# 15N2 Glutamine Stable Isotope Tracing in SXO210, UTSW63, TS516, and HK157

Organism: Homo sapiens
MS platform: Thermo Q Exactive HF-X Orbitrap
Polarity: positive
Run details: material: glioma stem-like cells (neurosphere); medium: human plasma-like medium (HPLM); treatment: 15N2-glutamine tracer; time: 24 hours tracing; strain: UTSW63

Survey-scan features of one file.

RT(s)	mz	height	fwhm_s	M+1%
650	107.085	2.7e4	29	-
650	146.980	2.4e4	41	-
650	148.096	2.2e4	43	-
650	306.857	1.9e4	18	-
650	230.957	1.8e4	13	-
651	156.980	6.7e4	55	-
651	184.919	5.9e4	36	-
651	260.906	3.7e4	86	-
651	166.051	3.3e4	18	-
651	164.091	3.2e4	22	-
651	400.886	3.2e4	35	-
652	382.875	5.0e4	34	-
652	507.942	3.4e4	8	-
652	262.976	2.8e4	35	-
652	195.087	2.7e4	7	-
652	236.898	2.4e4	55	-
653	224.827	6.9e4	50	-
653	483.989	2.9e4	14	-
653	138.066	2.2e4	25	-
654	274.953	3.7e4	19	-
654	195.122	2.7e4	6	-
655	136.061	2.0e5	43	-
655	236.997	8.5e4	14	-
655	258.979	4.6e4	9	-
655	390.981	4.2e4	37	-
655	125.107	3.9e4	13	-
655	262.863	2.5e4	68	-
655	337.886	2.0e4	29	-
657	131.117	1.9e5	22	-
657	90.055	1.6e5	283	-
657	252.971	7.9e4	13	-
657	246.889	3.5e4	26	-
657	215.015	3.0e4	5	-
657	396.841	2.6e4	35	-
658	80.948	1.2e5	90	-
658	370.120	2.9e4	28	-
658	365.206	2.7e4	128	-
658	382.846	2.2e4	45	-
658	391.282	2.2e4	15	-
658	496.868	2.1e4	28	-
659	148.060	9.9e4	12	-
659	112.895	7.1e4	50	-
659	199.998	6.6e4	32	-
659	131.046	5.5e4	9	-
659	122.078	4.4e4	11	-
659	484.987	2.7e4	15	-
659	147.076	2.6e4	29	-
659	317.987	2.4e4	13	-
659	122.074	2.4e4	39	-
659	371.117	1.9e4	28	-
659	210.929	1.9e4	12	-
660	149.070	1.1e5	6	-
660	98.919	3.9e4	98	-
660	84.063	3.0e4	38	-
660	388.225	2.5e4	60	-
660	276.195	2.2e4	22	-
661	112.075	2.9e4	39	-
661	404.175	2.9e4	45	-
661	412.887	2.4e4	18	-
663	214.983	5.6e4	62	-
663	606.367	2.8e4	7	-
663	172.115	2.4e4	9	-
664	244.189	2.4e4	8	-
665	151.096	2.9e4	30	-
665	296.101	2.7e4	28	-
665	85.041	2.2e4	6	-
666	263.086	9.0e4	13	-
667	344.048	7.7e4	8	-
667	350.056	4.2e4	8	-
667	90.074	3.6e4	14	-
667	366.030	3.2e4	11	-
667	283.849	2.6e4	9	-
667	110.060	2.5e4	15	-
667	73.076	2.4e4	11	-
667	299.822	2.3e4	7	-
667	391.282	2.2e4	15	-
667	202.885	2.2e4	15	-
667	167.078	2.0e4	16	-
668	328.074	1.4e5	11	-
668	306.092	1.1e5	9	-
668	122.106	6.1e4	71	-
668	286.848	4.3e4	9	-
668	297.099	2.5e4	12	-
668	280.849	2.4e4	11	-
668	108.044	2.4e4	41	-
668	282.847	2.2e4	6	-
668	281.050	2.2e4	33	-
670	284.847	3.1e4	7	-
670	159.112	2.7e4	30	-
670	139.050	2.6e4	42	-
670	198.007	2.2e4	23	-
670	142.034	2.2e4	22	-
670	526.811	2.1e4	21	-
671	300.821	2.3e4	13	-
671	296.823	2.2e4	6	-
671	202.068	2.2e4	12	-
671	234.909	2.2e4	15	-
671	158.081	2.0e4	20	-
671	216.941	1.9e4	12	-
672	172.096	2.5e4	13	-
